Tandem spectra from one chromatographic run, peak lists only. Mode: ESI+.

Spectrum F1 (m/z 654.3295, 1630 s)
(330.1072 3), (341.2693 3), (541.1858 3), (542.1373 5), (597.2293 12), (598.2032 100), (636.4122 3)

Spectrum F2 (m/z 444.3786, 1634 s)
(101.0973 11), (142.0773 9), (191.9937 9), (247.2580 9), (249.1480 9), (252.0512 13), (311.9445 13), (321.3361 9), (323.1495 9), (324.2726 8), (339.0845 14), (341.3349 10), (347.2986 11), (358.9929 20), (363.3364 21), (371.3904 11), (380.2472 11), (381.3852 34), (384.2213 10), (386.3078 16), (388.3763 11), (399.3000 48), (402.4886 12), (409.8909 20), (412.4539 12), (426.3785 100), (427.3140 87), (436.0561 13)

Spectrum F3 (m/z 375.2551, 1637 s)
(170.0249 12), (206.0313 34), (236.2192 3), (292.1030 52), (319.1250 7), (358.1999 100), (359.1887 2)

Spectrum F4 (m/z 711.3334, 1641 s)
(339.3914 21), (360.9050 30), (386.3464 42), (417.4271 22), (427.3176 27), (455.1984 33), (465.3893 65), (467.4265 22), (495.5334 39), (498.2630 34), (533.3588 26), (572.7670 27), (590.6727 28), (592.1267 22), (612.9156 19), (613.6617 32), (619.7892 31), (651.8066 59), (652.8749 100), (653.7809 36), (667.0667 22), (679.4794 20), (684.4995 31), (685.5315 42), (692.5121 43), (693.5773 50), (701.8195 52), (705.5079 20)

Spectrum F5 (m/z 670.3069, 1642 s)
(205.0483 12), (283.2880 20), (329.1568 26), (332.2976 13), (341.2447 13), (376.1705 39), (384.0063 38), (423.3969 46), (482.3235 33), (490.8370 41), (493.5105 31), (499.1575 16), (518.4809 12), (536.1694 31), (547.3535 14), (550.4766 8), (568.3348 22), (572.5046 46), (585.4750 21), (605.1458 39), (626.1941 100), (627.4353 77), (639.5754 14), (651.6406 12), (652.4241 46)

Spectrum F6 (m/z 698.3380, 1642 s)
(329.0972 7), (330.1001 5), (386.1618 2), (409.0628 3), (410.0666 3), (541.1564 13), (542.1590 34), (597.2184 20), (598.2217 100), (653.2761 6), (654.2839 89)

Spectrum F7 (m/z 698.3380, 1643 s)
(341.2877 4), (402.1136 3), (414.2611 3), (415.2172 4), (455.0806 3), (456.9742 3), (507.0417 2), (510.2988 3), (558.5475 12), (567.4750 3), (574.6516 3), (578.4028 4), (579.6639 7), (600.5106 23), (601.5073 15), (612.3943 6), (614.3602 3), (623.4635 4), (653.2504 4), (654.2751 100), (656.3931 9), (657.3847 3), (660.3847 4), (663.5305 5), (669.0659 3), (672.0498 4), (681.6982 11), (682.8589 3)

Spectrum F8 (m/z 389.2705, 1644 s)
(170.0862 8), (184.2337 2), (204.1083 4), (206.0402 22), (250.2482 4), (306.1713 50), (372.2202 100)

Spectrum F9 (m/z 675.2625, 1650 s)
(407.1367 100), (408.1588 22), (630.6821 3), (657.1240 7), (657.7559 3)

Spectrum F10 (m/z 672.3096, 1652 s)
(179.1000 40), (341.3403 12), (374.1817 9), (386.2599 9), (396.3263 14), (433.1760 14), (434.5078 23), (465.2476 41), (483.3251 14), (500.2670 19), (531.3939 100), (532.0112 16), (535.5732 11), (560.1675 15), (573.5012 60), (574.3445 18), (583.3755 23), (598.2203 16), (611.7216 11), (613.4775 13), (614.5196 23), (615.2693 35), (617.1338 18), (629.3218 17), (635.5255 27), (640.3528 35), (653.3461 30), (655.2650 21)

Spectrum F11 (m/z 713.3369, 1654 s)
(293.0895 21), (341.2376 38), (342.2552 32), (343.2040 15), (373.1842 37), (443.4466 19), (444.2703 15), (447.2632 35), (489.3117 15), (529.4459 18), (579.5971 42), (589.4995 17), (597.5525 15), (607.8184 18), (611.5562 19), (613.3267 41), (614.7419 15), (615.5005 37), (640.5198 19), (649.6302 26), (653.3660 34), (654.3672 23), (655.1815 32), (657.4027 37), (669.6606 54), (671.0371 21), (694.8833 100), (695.6470 53)

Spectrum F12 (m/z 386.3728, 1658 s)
(116.1504 5), (124.1433 7), (143.0885 9), (161.1314 11), (164.0531 17), (207.1028 11), (217.0853 9), (220.0556 8), (237.1146 5), (238.0309 5), (241.0548 17), (245.1126 9), (255.0022 23), (293.2469 9), (301.1290 22), (322.2305 7), (325.2750 36), (326.2668 11), (329.0502 20), (330.1382 58), (333.2747 10), (343.3410 8), (344.1384 10), (345.0178 7), (352.6987 7), (354.2851 8), (368.2315 100), (369.2212 60)

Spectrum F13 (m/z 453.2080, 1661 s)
(123.0962 2), (167.8840 4), (186.1986 4), (189.1797 3), (239.1493 4), (278.2596 14), (279.1560 3), (312.2367 11), (325.2717 53), (327.0732 7), (329.3082 3), (353.3905 4), (357.2097 2), (365.3033 2), (368.3585 3), (374.2133 5), (375.3122 3), (380.3213 8), (381.3838 3), (383.4440 2), (389.2699 3), (393.2958 3), (407.3155 14), (408.1268 100), (411.2216 18), (417.2724 3), (423.8943 3), (435.3786 30)

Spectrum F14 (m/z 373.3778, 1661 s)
(111.0442 7), (128.9531 7), (145.8825 5), (187.0958 21), (215.2529 4), (284.2662 4), (340.1730 9), (341.1806 7), (355.2989 9), (355.3435 3), (357.1364 100), (371.2699 5)

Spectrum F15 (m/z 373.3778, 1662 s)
(169.0781 58), (170.0922 13), (175.1443 8), (187.0326 100), (193.0776 16), (200.0180 16), (214.9652 12), (219.1032 20), (227.1838 57), (247.0320 13), (261.0441 30), (267.1929 17), (269.0732 15), (271.2793 12), (284.9654 17), (287.9537 26), (297.1259 12), (298.9605 8), (302.1054 10), (310.3176 12), (313.1512 35), (315.3549 27), (323.2847 24), (329.0778 38), (331.3364 17), (345.2835 18), (355.3384 77), (357.2977 31)

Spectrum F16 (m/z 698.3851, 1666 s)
(318.0547 5), (430.1588 8), (452.2202 20), (459.1980 5), (508.3922 33), (531.7019 5), (532.9863 6), (540.2379 5), (557.3426 34), (570.2238 5), (577.7391 6), (578.6380 7), (586.4454 9), (599.5823 50), (600.5281 71), (612.3967 5), (622.4476 11), (638.4766 5), (639.7573 10), (641.4088 5), (642.3120 100), (652.1438 7), (653.3529 54), (654.4067 13), (666.3087 14), (680.5649 26), (681.3420 6), (691.8243 5)

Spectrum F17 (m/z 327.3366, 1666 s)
(209.0895 2), (251.0862 14), (268.2795 3), (271.0249 2), (281.3194 4), (309.1037 3), (311.3362 100)

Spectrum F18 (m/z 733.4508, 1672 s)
(184.1171 47), (294.3328 19), (377.2110 14), (412.4287 18), (413.2527 15), (424.1355 14), (434.5077 14), (447.4851 17), (448.3123 17), (463.3317 14), (464.0262 38), (543.5276 29), (548.4514 15), (584.1862 29), (635.1956 100), (645.3933 14), (648.6130 30), (653.4734 14), (654.1986 22), (660.3832 16), (668.4861 17), (673.3301 18), (674.6941 19), (691.1061 23), (697.6217 23), (713.1542 26), (714.5913 81), (715.6080 53)

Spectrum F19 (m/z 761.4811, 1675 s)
(135.0801 11), (149.0957 6), (151.0750 30), (163.1481 3), (179.1429 2), (184.0730 54), (185.0765 6), (191.1427 100), (207.1375 28), (452.2163 3)

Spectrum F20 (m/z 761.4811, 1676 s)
(183.9891 6), (207.0388 8), (219.0941 3), (410.1650 8), (548.1456 12), (604.2234 4), (642.4160 5), (660.3390 10), (698.3732 84), (699.1144 4), (715.5447 4), (716.4277 100), (717.0387 3), (743.4951 5)

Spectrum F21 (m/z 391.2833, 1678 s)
(113.0952 18), (123.1182 4), (148.9697 30), (166.9652 10), (169.9984 3), (191.1412 5), (195.2292 8), (209.1480 3), (221.0946 5), (235.1389 4), (237.2270 4), (249.2234 4), (250.9827 9), (261.1312 19), (279.1386 54), (285.3094 4), (286.8831 3), (305.9339 7), (306.9940 3), (308.2889 20), (323.2761 3), (331.1140 9), (332.0560 7), (346.1797 9), (346.9995 13), (373.4351 45), (374.3338 26), (391.2876 100)

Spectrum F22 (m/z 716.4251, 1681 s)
(151.1024 4), (189.1578 3), (191.0839 5), (207.0192 60), (285.1505 10), (365.4291 2), (398.2697 3), (410.1306 100), (452.0171 3), (465.9183 2), (508.3455 9), (510.1959 3), (548.0573 57), (604.3243 25), (642.4529 2), (659.6082 3), (660.3804 45), (697.9683 3), (698.5853 2)

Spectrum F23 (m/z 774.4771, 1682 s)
(184.0148 23), (318.3330 3), (341.2577 4), (410.2824 3), (436.2499 3), (498.8159 4), (536.5114 9), (568.3978 3), (574.3695 3), (589.3680 4), (631.6279 7), (633.5723 19), (634.5867 6), (651.5471 5), (660.6193 7), (664.3757 4), (674.3872 22), (676.6268 18), (690.0997 5), (715.4611 8), (716.5391 5), (724.3251 3), (729.5356 3), (731.4014 15), (732.6625 3), (738.8021 6), (756.5089 100), (757.7083 3)

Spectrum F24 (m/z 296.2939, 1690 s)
(114.0262 3), (123.0978 2), (128.0589 4), (135.1571 3), (139.1476 2), (142.0979 7), (151.1896 2), (156.0990 5), (163.1602 3), (165.1248 3), (170.0945 8), (177.1389 4), (184.1526 7), (191.1865 4), (198.1219 8), (212.1456 7), (226.1238 10), (240.2346 12), (243.1721 3), (247.1913 21), (251.1873 2), (254.1949 3), (261.1936 34), (265.1757 17), (278.1593 14), (279.2067 100), (279.8352 4)

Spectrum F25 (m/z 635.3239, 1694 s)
(121.1009 3), (159.0800 6), (163.1114 43), (189.0312 2), (193.0409 4), (213.1635 4), (215.1425 17), (219.1738 92), (223.0514 11), (241.1946 14), (243.1740 6), (271.2051 31), (279.1139 28), (297.1246 4), (305.0343 3), (335.1763 19), (353.1873 2), (361.0954 23), (411.0746 6), (417.1588 4), (467.1372 56), (523.2000 100), (579.2625 50), (635.3246 17)

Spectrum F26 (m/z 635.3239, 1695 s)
(203.0858 4), (219.1730 19), (241.1337 11), (271.3238 4), (339.1559 2), (467.1739 3), (523.2561 18), (579.2624 100), (591.1165 2), (617.2972 4)

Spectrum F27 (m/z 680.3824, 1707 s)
(233.2057 26), (251.0831 27), (317.1904 26), (331.1929 34), (339.2781 24), (388.9385 26), (390.1938 39), (395.3762 25), (411.2012 31), (414.0585 28), (453.3163 27), (484.2795 37), (492.7209 46), (540.0750 37), (547.3647 34), (582.5839 76), (595.0311 63), (607.4444 29), (621.6067 58), (624.1352 39), (633.7548 25), (634.5562 23), (635.7377 26), (638.3224 39), (647.6169 23), (652.3729 57), (662.5192 100), (663.2175 62)

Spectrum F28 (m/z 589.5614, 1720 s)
(249.0667 4), (306.3194 100), (307.1323 2), (313.2433 4), (341.1528 3), (431.2535 3), (446.3872 3), (463.1999 3), (491.3800 4), (501.7878 6), (503.3906 3), (504.1575 4), (528.6003 6), (531.3226 4), (543.5184 2), (571.4955 8), (572.6017 8)

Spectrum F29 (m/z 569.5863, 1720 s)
(106.8646 3), (190.0335 2), (194.1941 2), (284.2944 44), (285.2977 100), (286.3004 49), (306.8742 3), (316.2365 3)

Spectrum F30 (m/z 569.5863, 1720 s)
(284.2661 54), (285.2957 100), (286.2725 61), (551.4897 3)

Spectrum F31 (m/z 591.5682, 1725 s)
(284.2840 11), (292.3257 6), (307.3791 17), (308.2884 39), (325.2053 9), (341.1931 15), (369.2827 6), (387.2152 9), (390.2575 6), (404.3539 7), (427.3703 7), (449.1482 17), (450.2883 21), (461.1201 7), (493.2599 18), (494.7115 6), (500.5621 7), (505.3780 26), (506.2852 12), (517.5104 15), (519.5247 11), (529.5948 7), (533.2332 13), (534.5259 7), (563.7115 6), (573.4335 100), (574.4895 63), (582.4349 18)

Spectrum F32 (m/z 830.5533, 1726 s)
(183.9822 14), (362.2573 7), (478.3204 2), (496.3401 12), (629.5877 3), (634.3973 4), (650.4322 2), (689.5288 3), (743.4070 2), (771.4294 8), (794.6523 11), (812.5592 100), (813.3750 3)

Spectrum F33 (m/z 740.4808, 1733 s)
(184.0091 100), (185.0548 7), (291.2764 3), (321.1984 3), (339.3499 3), (376.1407 3), (384.4093 5), (414.1585 3), (457.4350 3), (523.3128 10), (524.3292 6), (555.5735 3), (558.5823 4), (599.4746 14), (600.4983 7), (617.5991 3), (642.6039 5), (643.4954 5), (656.0529 5), (658.3500 2), (661.6064 3), (678.1477 5), (680.5876 3), (682.5524 3), (697.1084 5), (722.1343 3), (723.4594 13), (724.5266 3)

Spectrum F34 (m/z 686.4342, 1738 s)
(298.2788 6), (313.1592 10), (324.2488 7), (383.9913 6), (402.1311 12), (403.2919 7), (404.3710 20), (413.4203 7), (420.9246 7), (431.5272 6), (446.4134 5), (464.2755 9), (469.2590 5), (496.2675 6), (501.5669 9), (545.4585 100), (546.3517 49), (558.9615 5), (588.5045 5), (589.6819 16), (591.5207 5), (598.5626 10), (601.8530 17), (615.5652 14), (623.6523 31), (631.4327 20), (654.5327 11), (655.8769 20)

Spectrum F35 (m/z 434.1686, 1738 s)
(98.9840 100), (100.9881 4), (109.1009 4), (128.9532 18), (137.0904 3), (154.1214 6), (155.1270 4), (163.0594 4), (171.1494 6), (177.8249 3), (178.0407 5), (181.0706 4), (184.0727 13), (185.8899 3), (204.0547 3), (208.9524 7), (210.9490 10), (211.9528 6), (233.0831 5), (234.0869 6), (237.0787 46), (304.2478 4), (340.2647 3), (375.2947 4), (403.6840 3), (416.2899 20)

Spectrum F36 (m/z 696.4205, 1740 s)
(169.1122 8), (263.2334 8), (356.1231 15), (357.2148 7), (412.3503 19), (413.2534 12), (429.1206 8), (430.2710 48), (431.2337 32), (436.4419 12), (547.4790 18), (582.5729 8), (587.2052 9), (590.2245 21), (597.5243 18), (598.4481 97), (599.5409 100), (610.9427 39), (616.4402 26), (617.5891 23), (633.5453 29), (637.4653 8), (640.4204 9), (652.4250 14), (667.7183 10), (674.9053 13), (678.5557 29), (679.5586 20)

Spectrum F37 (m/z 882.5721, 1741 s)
(183.9480 12), (697.5116 23), (699.5999 5), (738.5789 4), (741.5059 3), (766.5712 8), (795.5199 10), (823.4874 17), (839.5635 3), (846.5562 35), (850.4309 2), (864.5546 100), (865.5537 2)

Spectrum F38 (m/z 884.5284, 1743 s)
(184.0475 5), (341.2734 6), (508.3634 2), (662.5568 2), (681.6398 8), (697.5624 3), (699.5017 34), (701.5002 4), (717.5981 3), (740.6733 2), (743.6909 3), (761.6851 3), (768.5344 4), (779.8148 3), (786.4111 2), (797.5164 57), (798.2598 3), (824.6057 2), (825.4863 17), (826.4176 2), (830.6646 3), (840.7203 3), (841.5018 6), (847.5975 7), (848.6517 32), (852.5363 8), (865.6290 12), (866.5955 100)

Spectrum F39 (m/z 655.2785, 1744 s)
(147.1297 17), (222.9569 12), (279.1123 30), (287.0430 13), (291.1798 11), (296.1368 21), (299.0813 16), (315.0821 10), (331.3892 12), (341.3755 100), (385.1983 15), (388.1672 17), (437.3765 24), (533.5345 16), (544.5889 19), (556.6256 25), (570.8320 13), (593.4222 19), (595.5439 11), (596.3356 51), (599.2054 84), (610.8416 29), (611.4783 19), (632.4579 19), (635.3876 20), (636.4146 16), (637.3227 26), (642.9402 20)

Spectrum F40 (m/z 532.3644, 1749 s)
(110.0598 4), (120.9661 5), (128.9529 5), (191.1426 6), (195.0029 4), (213.1256 4), (319.1082 21), (369.3350 15), (375.1710 100), (431.2327 22), (461.9370 3), (471.2835 7), (489.2939 29)

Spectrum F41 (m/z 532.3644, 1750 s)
(417.1115 6), (431.1947 22), (471.3669 25), (487.2563 100), (488.1853 3), (489.2515 23), (496.9790 2), (514.4285 10), (515.4007 5)

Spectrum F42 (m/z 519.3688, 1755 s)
(306.1245 3), (362.1871 71), (418.2495 100), (474.3124 42)

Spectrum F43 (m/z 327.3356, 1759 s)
(131.0794 5), (133.1264 5), (145.0988 3), (174.9685 13), (177.0998 3), (180.9997 3), (187.1722 3), (191.8473 3), (221.0528 3), (227.1668 6), (239.0697 2), (245.2947 7), (249.2424 6), (250.9659 100), (253.1788 2), (263.2148 3), (264.0874 3), (267.2241 8), (271.2187 7), (281.1716 42), (285.1356 6), (291.1824 4), (295.2711 4), (297.3235 2), (298.1558 3), (299.1620 5), (309.2942 32), (310.1191 7)

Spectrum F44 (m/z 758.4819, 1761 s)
(133.0853 21), (149.0446 17), (153.1448 5), (178.1216 6), (184.0728 100), (221.0824 10), (227.1995 54), (239.0932 9), (255.2309 53), (281.0515 23), (299.0597 28), (308.3620 5), (338.1469 6), (341.0181 11), (355.0670 10), (359.0273 16), (387.3073 5), (415.0363 15), (525.6040 5), (584.3408 5), (758.4860 9)

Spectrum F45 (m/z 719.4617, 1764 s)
(124.9375 3), (135.0799 21), (136.0834 10), (142.9473 4), (149.0957 13), (150.0993 4), (163.1478 5), (164.1508 5), (184.0726 6), (191.1426 100), (192.1458 69), (193.1490 16), (437.2010 7), (463.2180 11), (719.4586 23)

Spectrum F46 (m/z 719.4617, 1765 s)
(192.0347 9), (380.6702 10), (382.3478 13), (437.2171 22), (453.2551 8), (500.2860 45), (501.3457 23), (530.3414 27), (533.5167 13), (534.2196 8), (540.3567 10), (557.5092 12), (573.3712 7), (575.2999 15), (598.7139 21), (621.6035 100), (633.6991 13), (646.4657 17), (659.7273 16), (663.3081 9), (675.2621 10), (687.4628 10), (699.5359 8), (700.6085 15), (701.6776 27), (702.5146 20), (704.3488 16), (710.3043 10)

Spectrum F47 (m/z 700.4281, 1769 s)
(149.0743 3), (191.1212 20), (264.0996 13), (289.1703 3), (359.3666 2), (381.4588 3), (410.1607 14), (454.3004 2), (465.2525 3), (482.2752 100), (508.1378 2), (532.2960 13), (558.0276 2), (559.5168 3), (567.5315 3), (572.4395 4), (588.2928 19), (600.5518 3), (601.5764 7), (644.3664 100), (657.4586 4), (679.5917 2), (682.2591 4)

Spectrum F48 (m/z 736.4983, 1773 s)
(106.8658 3), (115.0751 15), (117.0907 18), (124.9986 4), (133.0855 6), (157.1223 3), (175.1324 13), (184.0728 100), (185.0762 19), (186.0774 5), (227.2000 16), (233.1759 7), (255.2310 17), (273.0800 3), (287.0924 3), (595.4293 5)

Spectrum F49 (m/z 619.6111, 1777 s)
(184.0896 32), (208.2574 46), (237.2261 27), (297.3705 27), (299.2784 36), (307.1012 24), (317.0762 29), (340.8163 37), (350.2495 30), (352.2342 32), (387.2292 60), (395.3466 25), (411.4496 21), (419.4441 45), (427.4265 45), (463.4598 89), (487.3706 35), (517.5040 61), (524.2449 30), (531.5007 61), (552.1451 29), (559.6219 98), (561.1696 32), (574.5801 28), (575.3885 22), (587.7164 100), (601.5419 32), (607.1786 21)

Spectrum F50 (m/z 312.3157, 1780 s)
(199.1677 2), (214.2222 2), (242.2119 3), (256.3152 3), (275.3417 4), (276.2569 4), (277.2935 43), (294.3371 7), (295.2894 100)

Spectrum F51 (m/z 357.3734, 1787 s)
(115.0388 100), (128.9526 17), (130.0081 7), (133.0485 9), (133.0618 6), (171.1013 8), (208.7747 5), (287.0060 17), (299.8767 6), (306.1916 5)

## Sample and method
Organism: Mus musculus
MS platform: LTQ Orbitrap Velos
Treatment: mock (PBS)
Material: brain cortex
Extract: MPLEx chloroform/methanol, lipid phase
Time: 1 days
Strain: C57BL/6J
Method: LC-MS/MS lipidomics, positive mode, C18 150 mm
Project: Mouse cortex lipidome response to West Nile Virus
